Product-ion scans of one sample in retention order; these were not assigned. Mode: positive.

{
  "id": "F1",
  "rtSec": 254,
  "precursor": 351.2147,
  "moz": [351.2132,349.2024,302.1696,183.1077,251.1584,83.0816,251.1293,315.2179,177.0921,287.1674,315.1289,201.1317,270.0838,312.2179,334.1955,134.9988,193.0503,275.1624,317.0916,89.0582,181.0551,93.0657,151.1101,223.1978,285.1849,99.0419,110.1033,235.1412,236.1380,315.1823,193.1361,200.1029,293.2096,101.0532,147.1179,185.1315],
  "rel_int": [1000,280,64,62,57,51,51,51,46,46,46,42,42,42,42,39,39,39,38,36,36,35,35,35,35,33,33,32,30,30,29,29,29,28,28,28]
}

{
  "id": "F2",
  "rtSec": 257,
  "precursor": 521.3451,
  "moz": [521.3407,519.2956,519.3262,518.2912,133.0835,483.2770,249.1381,461.3186,102.0648,147.0860,314.1520,199.1383,242.0611,79.0520,247.1690,518.7817,137.0946,151.0839,167.1454,175.0909,279.1772,414.2087,475.2624,227.1653,251.1345,113.0627,135.1205,143.1023,145.0652,501.3277,101.0523,199.0912,221.0700,226.0903,275.1595,405.2424],
  "rel_int": [1000,565,559,175,173,103,96,96,91,86,84,82,82,77,77,77,75,75,75,75,75,75,75,72,72,70,70,70,68,68,65,65,65,65,65,65]
}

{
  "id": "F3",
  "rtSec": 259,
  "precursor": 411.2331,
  "moz": [411.2296,409.2535,409.2302,89.0577,221.1566,196.0806,370.0944,285.1798,238.1474,409.1828,213.1204,245.1481,318.1218,402.2434,385.1999,97.0699,211.0905,335.2299,83.0471,111.0432,125.0391,274.1468,358.9951,223.1143,239.1268,352.1215,364.2131,161.1305,180.0564,263.1642,277.1566,357.1987,165.0908,320.1641,323.1790,342.9985],
  "rel_int": [1000,158,123,101,87,79,79,75,73,73,69,67,65,65,63,61,61,59,57,57,57,57,57,55,55,55,53,51,51,51,51,51,48,48,48,48]
}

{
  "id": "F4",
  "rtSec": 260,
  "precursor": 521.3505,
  "moz": [519.2933,519.3301,177.1103,265.1429,518.3161,248.0995,326.1171,341.2140,293.1753,147.1161,307.1868,120.0714,267.1550,302.1730,167.0599,309.1712,319.1866,332.2249,379.0298,412.1562,501.3069,89.0623,123.0819,301.7083,165.1300,203.1278,319.0695,503.3108,173.1075,317.2041,177.1333,275.1440,385.1950,483.2924,91.0553,145.0512],
  "rel_int": [1000,904,164,151,147,128,122,119,115,112,109,106,106,106,103,103,103,103,103,103,103,96,96,96,93,93,93,93,90,90,87,87,87,87,83,83]
}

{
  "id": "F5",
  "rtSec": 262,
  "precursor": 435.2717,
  "moz": [435.2729,433.2555,433.2141,419.2808,83.0825,175.1174,433.7524,356.9880,185.0480,138.0950,249.1463,246.0915,249.1069,93.0686,167.0838,184.0866,377.2359,417.2593,238.1261,344.1392,375.1821,233.0677,252.9191,322.0302,400.2298,418.2873,163.0757,291.0286,309.2104,311.0685,391.2492,129.1187,321.1909,165.1320,267.1452,282.1605],
  "rel_int": [1000,276,105,42,35,34,34,28,26,25,25,24,23,23,23,23,23,22,21,21,21,20,20,20,20,20,20,20,20,20,20,19,19,18,18,18]
}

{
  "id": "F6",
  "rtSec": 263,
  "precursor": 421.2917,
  "moz": [421.2910,419.2412,419.2788,403.2819,419.2031,217.1476,154.0242,251.1485,404.2845,384.9570,357.2824,361.2328,255.1297,163.1066,207.0448,211.0905,188.1053,311.6809,405.1954,210.1555,322.6699,137.0928,192.1390,223.1332,396.9579,75.0430,101.0629,298.0732,160.9869,228.1090,376.1339,131.0027,307.1160,333.0810,149.0078,183.0972],
  "rel_int": [1000,244,181,164,35,34,31,29,28,27,26,25,24,24,23,23,22,22,22,22,22,21,21,21,21,20,20,20,19,19,19,18,18,18,17,17]
}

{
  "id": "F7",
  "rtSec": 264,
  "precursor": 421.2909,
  "moz": [421.2928,419.2730,419.2419,403.2814,401.2286,245.0582,123.0413,116.0838,206.0524,295.0890,418.2610,181.0816,361.2365,135.1209,225.1140,229.0145,91.0505,177.0119,210.1613,418.7486,129.0825,164.1035,189.1306,275.2006,177.1096,93.0686,124.0859,227.0615,320.1161,391.7314,419.1499,85.0640,89.0665,108.0766,334.1860,334.7272],
  "rel_int": [1000,218,159,82,44,40,29,25,25,25,25,24,24,23,22,22,21,21,21,21,20,20,20,20,19,19,19,19,19,19,19,18,18,18,18,18]
}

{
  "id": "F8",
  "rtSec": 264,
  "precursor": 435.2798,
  "moz": [433.2521,433.1989,333.2006,229.1431,399.2465,284.2206,291.1966,177.0863,406.7717,109.0989,149.1014,417.2594,199.0259,209.1543,335.2224,81.0331,111.0809,177.1613,181.0777,220.0424,242.1395,243.1723,145.0990,233.1666,152.0631,201.0909,266.1393,277.1727,317.1248,319.1793,136.9814,227.1247,263.0790,291.1120,143.1078,178.1179],
  "rel_int": [1000,247,233,228,167,163,154,144,144,140,140,140,135,135,135,130,130,130,130,130,130,126,121,121,116,116,116,116,116,116,112,112,112,107,102,102]
}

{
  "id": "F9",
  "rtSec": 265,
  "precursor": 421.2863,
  "moz": [421.2907,419.2396,419.2770,403.2823,419.1944,404.2764,133.0872,213.0209,368.2483,307.1466,361.2470,106.0653,277.1421,404.0819,261.1495,297.1037,358.1039,123.0358,224.0334,286.1239,291.1869,207.0734,135.0790,139.0717,249.1483,255.0789,148.0839,183.1353,245.1613,296.1048,372.6700,401.2775,402.1935,245.1287,271.1232,339.1413],
  "rel_int": [1000,585,266,100,98,95,85,73,71,54,53,47,47,46,44,44,44,42,42,42,42,41,39,39,39,39,37,37,37,37,37,37,37,36,36,36]
}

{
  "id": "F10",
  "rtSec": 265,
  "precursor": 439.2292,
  "moz": [439.2287,437.2542,211.0947,436.2697,169.0886,167.0680,437.1840,437.2185,265.1437,268.0918,280.1520,165.1289,405.2640,235.0345,97.0331,166.9822,353.2892,181.1083,191.1046,396.1151,173.0954,191.0279,242.1252,286.2086,249.0798,86.0679,232.9804,253.1201,355.1968,95.0886,103.0398,115.0731,137.0560,139.0788,149.1031,177.1241],
  "rel_int": [1000,161,76,76,59,58,52,51,50,44,43,41,41,40,38,38,38,37,37,37,36,35,35,35,34,33,33,33,33,30,30,30,30,30,30,30]
}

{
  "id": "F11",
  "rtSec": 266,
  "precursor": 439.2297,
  "moz": [439.2300,437.2857,437.2549,211.0938,436.2773,229.1456,251.1300,133.0887,405.2361,415.1466,285.2025,217.0697,101.0600,388.2139,318.1763,103.0424,111.0810,189.1814,129.0619,145.0488,406.6907,178.0915,377.2004,377.2879,201.1625,421.2538,97.0690,274.1775,360.6644,430.4405,81.0711,145.0957,159.0928,294.1143,149.9495,339.1492],
  "rel_int": [1000,201,98,68,59,47,47,46,46,46,39,37,35,33,31,30,30,30,29,29,29,27,27,27,26,26,25,25,25,25,24,24,24,24,23,23]
}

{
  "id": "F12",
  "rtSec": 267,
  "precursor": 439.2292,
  "moz": [439.2296,437.2837,437.2513,436.2791,133.0849,425.2545,101.0574,312.1158,130.0530,276.1191,199.0665,245.1387,395.7924,211.0970,246.1493,437.6888,192.1124,237.1348,305.1394,131.0827,161.0426,274.2167,280.0897,407.2380,99.0546,403.2488,403.2897,251.1295,303.1165,93.0671,133.0536,169.0614,280.2299,313.1756,387.2270,385.1627],
  "rel_int": [1000,158,126,77,65,49,36,31,30,29,28,28,27,27,27,26,25,25,25,24,24,24,24,24,23,23,23,23,23,22,22,22,22,22,22,21]
}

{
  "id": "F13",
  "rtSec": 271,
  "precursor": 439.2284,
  "moz": [439.2319,437.2601,165.1095,294.1147,285.0153,149.1025,267.1732,187.1011,253.1410,233.1505,381.1884,423.1271,432.2858,294.0638,437.1851,251.1790,351.1857,402.2175,211.0883,225.1896,260.0991,121.0627,145.0354,436.2963,151.0271,155.1003,249.1717,271.1544,310.6712,333.1662,424.2224,111.0821,165.0623,185.0753,213.1393,211.0418],
  "rel_int": [1000,97,62,51,50,47,46,45,45,44,42,42,42,40,39,38,38,37,35,35,35,34,34,34,32,32,32,32,32,32,32,31,31,31,31,29]
}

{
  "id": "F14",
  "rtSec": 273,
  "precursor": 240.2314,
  "moz": [240.2294,183.1768,163.1123,83.0513,185.0477,184.0916,199.0746,221.1534,221.1119,227.1135,207.1422],
  "rel_int": [1000,164,77,74,69,53,50,50,48,48,45]
}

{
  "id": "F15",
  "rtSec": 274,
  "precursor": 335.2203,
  "moz": [335.2182,333.2075,317.1919,233.1206,221.1276,333.1571,205.1308,149.0946,131.0883,201.1194,290.1658,322.8561,207.0809,317.1425,277.1812,98.9734,237.1293,134.1039,170.0818,173.0138,263.0863,133.0957,217.0712,257.0285,309.1522,109.0652,168.0907,195.1324,253.1960,266.1297,274.0670,123.1146,261.0724,319.1643,177.1187,281.1118],
  "rel_int": [1000,158,62,36,34,31,29,27,27,27,27,27,26,26,25,24,23,22,22,22,22,21,21,21,21,20,20,20,20,20,20,19,19,19,18,18]
}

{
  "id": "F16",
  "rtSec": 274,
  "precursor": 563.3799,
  "moz": [561.3359,101.0588,89.0581,402.2255,227.1277,217.1347,159.1132,404.2779,497.2830,133.0838,382.8537,173.1271,75.0471,295.2396,130.0523,81.0695,102.0729,231.1393,341.7289,249.0626,280.1613,447.2667,535.2951,182.0768,393.2053,87.0593,127.0774,168.1064,268.1402,337.1947,525.2751,178.1177,219.0890,416.1631,155.1025,345.2037],
  "rel_int": [1000,207,159,147,144,141,129,129,126,120,117,114,111,105,102,99,99,99,99,96,96,96,96,93,93,90,90,90,90,90,90,87,87,87,84,84]
}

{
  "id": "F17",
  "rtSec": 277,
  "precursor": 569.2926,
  "moz": [569.2948,567.3387,566.3687,567.2767,566.4731,566.5950,165.0470,213.1110,534.3223,409.2215,158.0939,231.1640,321.1238,109.0653,227.1208,228.1266,239.1415,315.1651,85.0670,129.0703,134.0906,371.1710,566.6729,219.1447,235.7956,263.1737,291.0890,381.1947,470.6772,517.3161,189.1100,565.3645,224.1073,566.3270,174.1200,396.1500],
  "rel_int": [1000,226,204,142,136,107,95,91,91,84,82,82,80,74,74,74,74,72,70,70,70,68,68,66,66,66,66,66,66,66,64,64,62,62,60,60]
}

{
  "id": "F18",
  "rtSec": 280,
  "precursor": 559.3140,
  "moz": [177.1105,557.3234,133.0871,89.0598,503.3072,155.0995,87.0465,147.1096,251.1720,556.3085,238.1544,365.2077,384.2158,399.2392,452.1597,97.0662,231.1185,109.0209,274.2680,351.2000,362.2536,135.0784,137.0533,187.1531,523.3652,80.0504,272.1786,541.2976,159.0506,161.0823,191.1272,218.1034,287.7335,378.2313,409.7323,185.1352],
  "rel_int": [1000,846,528,504,480,447,382,382,366,342,309,309,293,293,293,285,285,276,276,276,276,268,268,268,268,260,260,260,252,252,252,252,252,252,252,244]
}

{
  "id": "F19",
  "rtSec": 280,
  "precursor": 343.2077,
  "moz": [240.2322,343.2112,241.2333,183.1720,300.0949,341.3070,137.0942,179.0685,297.1987,183.0317,341.2272,311.1413,267.0614,138.0990,291.2006,297.2537,298.1361,341.1900,309.2092,131.0921,327.1868,229.0852,293.6780,302.1030,148.0456,183.1930,199.0771,299.1654,191.1133,301.1083,81.0703,107.0872,151.0779,201.1629,253.1887,260.1805],
  "rel_int": [1000,608,260,100,95,82,72,66,61,53,53,48,45,43,43,43,43,43,42,40,40,39,39,39,36,36,36,36,35,35,33,33,33,33,33,33]
}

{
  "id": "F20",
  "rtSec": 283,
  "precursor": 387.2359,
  "moz": [387.2357,385.2356,161.1185,371.2559,182.0503,353.2651,93.0697,141.0978,182.0790,202.1067,247.0837,256.1877,307.1647,137.0571,175.1097,183.0750,171.0996,220.1357,205.1165,83.0876,274.1154,191.0155,209.1019,215.0397,99.0808,115.0871,369.2487,371.2025,228.1650,229.1432,326.2852,80.0486,97.0648,243.0282,257.1736,308.2923],
  "rel_int": [1000,145,108,98,87,87,79,79,79,79,79,79,79,77,77,77,74,74,71,69,69,66,66,66,63,63,63,63,61,61,61,58,58,58,58,58]
}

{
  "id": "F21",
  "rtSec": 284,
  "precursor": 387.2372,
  "moz": [387.2366,309.3028,82.0735,129.0444,95.0808,208.1217,133.0991,123.1164,129.0901,180.0614,193.1210,385.1875,174.9923,143.0306,367.2202,169.1419,334.6558,125.0968,146.1120,257.1448,277.2163,293.0698,353.1776,221.0241,236.1011,163.1416,184.0742,198.0608,385.2415,135.0134,149.0368,183.1430,239.1607,244.1128,371.0267,163.1098],
  "rel_int": [1000,122,108,105,99,99,96,88,88,88,88,88,85,82,82,79,79,76,74,74,74,74,74,71,68,62,62,62,62,59,59,59,59,59,59,57]
}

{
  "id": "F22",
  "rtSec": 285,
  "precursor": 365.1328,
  "moz": [365.1352,123.0446,331.2835,363.2527,363.1797,107.0833,171.1408,181.0135,262.1648,139.0761,159.0277,363.2150,137.0374,208.1320,331.0144,155.1108,167.1017,237.1394,179.0412,308.1147,159.1258,267.1513,79.0523,287.1762,141.0941,220.1660,314.1887,326.6755,170.0606,291.1695,347.2756,305.1969,309.0757,156.0654,223.0730,275.1578],
  "rel_int": [1000,205,173,173,160,140,140,111,107,101,101,101,91,91,91,88,88,88,85,85,81,81,78,78,75,75,75,75,72,72,72,68,68,65,65,65]
}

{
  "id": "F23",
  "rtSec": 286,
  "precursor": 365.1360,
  "moz": [365.1373,363.2191,125.0933,179.1461,143.1025,345.2118,312.1539,252.0526,336.2497,326.0731,107.0883,173.1078,167.1087,175.1466,229.0557,149.0099,154.0944,165.1277,211.0954,349.2841,177.1148,243.1361,346.3003,117.0558,334.0155,355.6647,85.0299,89.0583,194.1041,235.1163,313.2381,227.1609,249.1558,314.1256,127.0723,347.2047],
  "rel_int": [1000,150,102,88,75,66,62,58,58,57,55,53,51,51,49,47,47,47,47,46,44,44,44,42,42,42,40,40,40,40,40,36,36,36,35,35]
}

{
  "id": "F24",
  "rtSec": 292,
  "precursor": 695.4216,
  "moz": [695.4185,133.0851,692.4226,693.3925,177.1113,443.7589,658.3663,109.0744,692.0903,151.0922,89.0590,250.1478,552.3657,350.2440,585.2766,160.1044,210.9045,277.1578,691.0593,223.0808,413.2495,278.9724,602.5714,147.0385,152.0587,127.1084,132.0673,227.1191,417.7277,435.3587,455.2846,224.1326,280.2567,295.1595,256.1744,277.0991],
  "rel_int": [1000,156,146,120,118,76,74,72,72,70,68,68,68,66,64,63,63,63,63,61,61,59,59,55,55,53,53,53,53,53,53,52,52,52,50,50]
}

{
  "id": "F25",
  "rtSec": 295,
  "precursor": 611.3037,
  "moz": [611.3069,423.2006,609.3199,89.0584,423.2360,456.2660,608.7052,211.0934,177.1046,227.1369,437.2134,213.1124,125.0936,102.0680,161.1169,228.1236,249.1142,436.2506,133.1026,234.1832,367.2205,462.2608,136.0775,285.8305,515.3349,300.2884,301.1643,433.0960,609.0301,103.0740,452.6868,558.3447,171.1105,79.0516,247.0768,408.1957],
  "rel_int": [1000,147,100,99,82,62,56,54,53,53,53,50,47,46,46,45,44,44,38,38,38,38,34,34,34,33,33,33,33,32,32,31,30,29,29,29]
}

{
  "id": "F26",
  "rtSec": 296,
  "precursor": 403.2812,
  "moz": [403.2817,401.2271,401.2686,317.1934,345.2426,156.9485,191.0665,265.1239,125.0946,115.9555,299.2369,400.3147,282.2991,233.1501,228.1201,85.0884,95.0456,202.0597,139.0780,163.0549,205.0569,233.0641,259.1214,113.0688,251.0808,270.0739,333.2498,97.1034,183.0782,265.1473,276.1534,80.9485,259.2040,297.1239,107.0859,135.1174],
  "rel_int": [1000,286,165,127,124,116,104,95,90,87,87,87,84,81,78,75,75,75,72,72,72,72,72,69,69,66,66,64,64,64,64,61,61,61,58,58]
}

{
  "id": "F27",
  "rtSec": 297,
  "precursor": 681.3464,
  "moz": [681.3483,679.4592,89.0585,124.0808,177.1046,103.0785,673.4256,87.0428,107.0862,370.1858,117.0915,679.3485,180.0937,678.3501,166.0907,99.0784,173.1132,175.1018,227.1302,229.1344,233.7874,213.0519,463.7909,678.4052,679.6901,206.1358,207.1283,249.1648,415.2401,97.0619,191.0903,426.1834,494.2541,87.0842,135.0822,178.1176],
  "rel_int": [1000,651,197,154,148,133,118,116,116,114,108,108,101,97,95,89,83,83,83,82,76,72,72,72,72,70,70,70,70,66,66,66,66,65,65,63]
}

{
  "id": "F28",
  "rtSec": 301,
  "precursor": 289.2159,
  "moz": [289.2173,133.1003,233.1500,149.0938,225.1680,229.1614,187.1482,287.2753,95.0855,177.1595,197.0846,137.1331,143.0917,185.0508,258.1577,197.1283,228.0664,273.1810,173.0957,198.1416,213.1575,271.1905,260.2085,177.0481,257.0287,145.0638,215.1385,113.0601,201.1315,230.1764,265.1112,147.1154,191.1052,209.1359,99.0808,187.1097],
  "rel_int": [1000,187,162,115,98,98,96,96,93,84,81,79,79,76,76,74,74,74,71,71,71,71,69,66,64,61,61,59,59,59,59,57,57,57,54,54]
}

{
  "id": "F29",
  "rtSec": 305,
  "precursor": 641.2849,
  "moz": [641.2938,453.1800,227.1260,133.0828,89.0611,245.0696,639.3436,638.3969,221.1382,383.2074,87.0422,227.0549,177.1136,167.1011,549.8284,209.0497,299.1085,365.1523,611.3378,263.1754,527.2935,336.2164,131.0872,595.3447,639.1176,626.3481,631.4656,153.1026,316.2904,184.0735,415.1727,623.3413,273.1868,295.7049,403.2329,421.2557],
  "rel_int": [1000,822,588,465,425,409,332,212,209,209,203,157,154,151,148,145,145,145,145,138,135,132,126,123,120,117,117,114,114,111,111,111,108,108,108,108]
}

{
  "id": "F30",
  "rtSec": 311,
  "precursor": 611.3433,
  "moz": [611.3406,609.3293,133.0835,89.0585,124.0819,451.2292,177.1118,407.2031,609.2739,115.0705,319.1923,596.3336,608.3502,162.1082,304.1851,213.1175,370.2534,116.0811,166.1017,190.1275,608.3001,153.0687,177.0913,254.1002,99.0785,158.0819,211.1566,401.3135,238.1262,410.7266,283.1529,423.1026,428.3630,550.3152,292.1293,266.0724],
  "rel_int": [1000,506,458,315,274,204,198,172,162,156,140,140,140,137,127,124,124,121,118,118,118,115,115,115,111,111,111,111,108,105,102,102,102,102,99,96]
}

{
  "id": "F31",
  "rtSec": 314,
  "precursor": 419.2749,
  "moz": [419.2771,417.2646,417.2266,151.1107,401.2701,184.0676,229.1538,370.3501,121.1044,296.0006,377.0061,141.0248,179.1421,255.1733,371.2229,173.9689,199.0042,351.2027,388.2527,321.2005,121.0364,355.1592,369.2150,173.1153,211.1436,311.1961,194.0513,199.0235,321.1624,351.1470,361.2057,303.1524,167.0916,245.1526,251.1162,182.1100],
  "rel_int": [1000,169,63,53,41,38,35,33,32,31,31,30,30,30,30,29,29,29,29,28,27,27,27,26,26,26,25,25,25,25,25,24,23,23,23,22]
}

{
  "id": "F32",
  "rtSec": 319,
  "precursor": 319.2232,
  "moz": [317.2109,319.2228,271.2083,282.2824,197.1284,163.1102,301.2126,145.1034,149.0963,300.2920,169.0999,179.1420,183.1144,95.0850,301.2928,159.1156,253.1880,245.0682,164.1100,244.0618,109.1084,243.2081,154.0783,198.1111,273.2103,161.1059,209.0428,81.0764,111.0822,215.1480,227.0526,128.0750,135.0765,299.2215,167.1765,170.0618],
  "rel_int": [1000,928,119,80,72,64,63,53,52,52,49,41,37,36,36,34,33,32,31,31,29,29,28,28,26,25,25,25,25,24,24,23,23,23,22,22]
}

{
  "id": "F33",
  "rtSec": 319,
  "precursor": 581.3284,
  "moz": [581.3276,579.3540,393.2300,409.2227,177.1134,411.2468,421.2082,578.3450,544.2906,579.2996,221.1253,179.1027,121.0990,177.0915,207.1197,244.1332,310.0505,371.2258,115.0738,527.4083,558.0060,233.1381,478.7063,151.0888,260.0035,526.3108,281.1966,282.1653,500.7674,578.6675,509.2792,577.1187,150.0705,171.1013,101.0602,146.0994],
  "rel_int": [1000,130,124,121,103,90,82,73,66,63,62,58,53,53,52,49,49,49,46,45,45,44,44,43,43,43,41,41,41,41,40,40,39,39,37,37]
}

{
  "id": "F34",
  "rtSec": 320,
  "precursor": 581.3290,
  "moz": [581.3322,579.3575,409.2223,267.1617,89.0571,422.2242,421.2182,393.2198,87.0471,579.3065,227.1257,133.0886,147.1044,229.1416,561.3398,97.0988,140.0856,131.0928,195.0978,197.1029,411.2563,419.1877,155.0770,249.2149,465.1792,245.1488,251.1602,493.2625,181.1206,246.1481,495.2320,578.3383,578.9936,191.1042,210.1177,394.7051],
  "rel_int": [1000,148,81,67,65,62,56,54,51,51,49,48,46,45,45,41,41,39,37,37,36,36,35,34,33,32,32,32,31,31,31,31,31,30,30,30]
}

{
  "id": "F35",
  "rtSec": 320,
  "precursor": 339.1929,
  "moz": [339.1948,321.1830,153.1295,337.2376,303.2302,322.1863,319.1653,121.0659,205.0983,183.1311,278.2352,121.1039,291.1254,154.9451,305.0892,337.0788,304.2345,337.1387,337.2705,87.0501,193.1226,275.9984,286.0838,321.2617,214.1401,145.0070,257.1404],
  "rel_int": [1000,385,150,141,125,116,110,104,92,86,86,76,76,73,73,73,67,64,64,58,58,58,58,58,55,52,52]
}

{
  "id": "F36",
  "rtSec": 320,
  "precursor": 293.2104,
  "moz": [293.2123,121.1045,151.1146,277.2401,89.0631,145.1020,132.0882,215.1622,283.7254,195.1445,135.0794,208.9077,247.2110,250.1945,291.1971,137.0932,219.0606,275.1923,277.2102,107.0422,133.1018,147.1150,291.1291,164.0328,183.0648,139.0830,164.0817,264.2304],
  "rel_int": [1000,131,117,105,89,72,68,61,61,58,56,56,54,54,54,51,51,51,51,49,49,49,49,47,44,42,42,40]
}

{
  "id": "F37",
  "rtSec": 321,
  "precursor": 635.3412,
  "moz": [635.3399,319.2237,633.4198,177.1114,633.3690,249.1143,89.0594,133.0849,115.0782,265.1630,321.1780,267.8168,572.3499,178.1118,227.1287,97.0975,151.1149,335.2287,339.1902,107.0714,187.1042,350.2950,615.4077,87.0419,278.2556,588.8246,295.1665,318.2109,171.1007,319.1836,136.0912,279.8334,471.7200,228.1367,406.2389,544.9146],
  "rel_int": [1000,323,206,168,158,145,119,119,105,85,83,75,72,70,70,62,62,62,62,60,59,59,59,57,57,57,56,56,54,54,52,52,52,51,51,51]
}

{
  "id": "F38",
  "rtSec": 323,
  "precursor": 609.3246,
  "moz": [609.3263,133.0839,607.4304,421.2169,437.2175,607.3592,427.3587,177.1112,89.0546,219.1335,591.4207,607.3157,509.2729,125.0981,147.1173,365.2141,422.2339,447.2690,552.5120,606.3268,175.1143,227.1531,171.1016,353.2208,87.0443,136.9208,155.0992,318.6702,575.3448,97.1041,211.0913,385.2273,134.0902,199.1216,250.1601,293.2049],
  "rel_int": [1000,129,115,95,90,84,77,76,69,66,64,64,62,59,59,59,50,49,49,49,48,48,46,46,45,45,45,45,45,43,43,43,42,42,42,42]
}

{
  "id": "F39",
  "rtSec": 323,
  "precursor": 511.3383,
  "moz": [511.3408,509.4207,381.2480,473.3602,493.3459,509.2577,133.0774,271.0315,146.1067,246.1475,264.1213,213.1649,163.1530,223.0277,111.0752,131.0907,434.3732,495.3216,160.0610,204.1435,143.0962,187.1092,201.1109,277.1735,477.3190,127.1053,493.3185,509.3123,179.1045,278.1401,353.3281,156.1087,196.0855,201.1629,225.1040,320.2398],
  "rel_int": [1000,82,79,75,60,60,53,53,51,51,50,48,47,47,45,45,45,45,44,44,43,43,43,43,43,41,41,41,38,38,38,37,37,37,37,37]
}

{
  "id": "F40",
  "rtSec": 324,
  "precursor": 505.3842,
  "moz": [505.3846,350.3165,225.0982,503.3351,351.3223,282.2813,107.0849,502.3379,352.3292,145.0993,226.1067,283.1134,365.2311,471.3472,428.2837,485.7734,181.1151,247.0809,155.0712,93.0719,191.0853,465.2903,130.0831,193.1657,502.3067,183.1716,249.1473,342.2663,165.1290,141.0998,226.1261,260.1872,317.1722,350.6577,415.2924,477.1779],
  "rel_int": [1000,957,262,239,180,74,60,54,50,47,46,46,46,46,44,44,43,43,42,40,40,40,39,39,39,38,38,38,36,35,35,35,35,35,35,35]
}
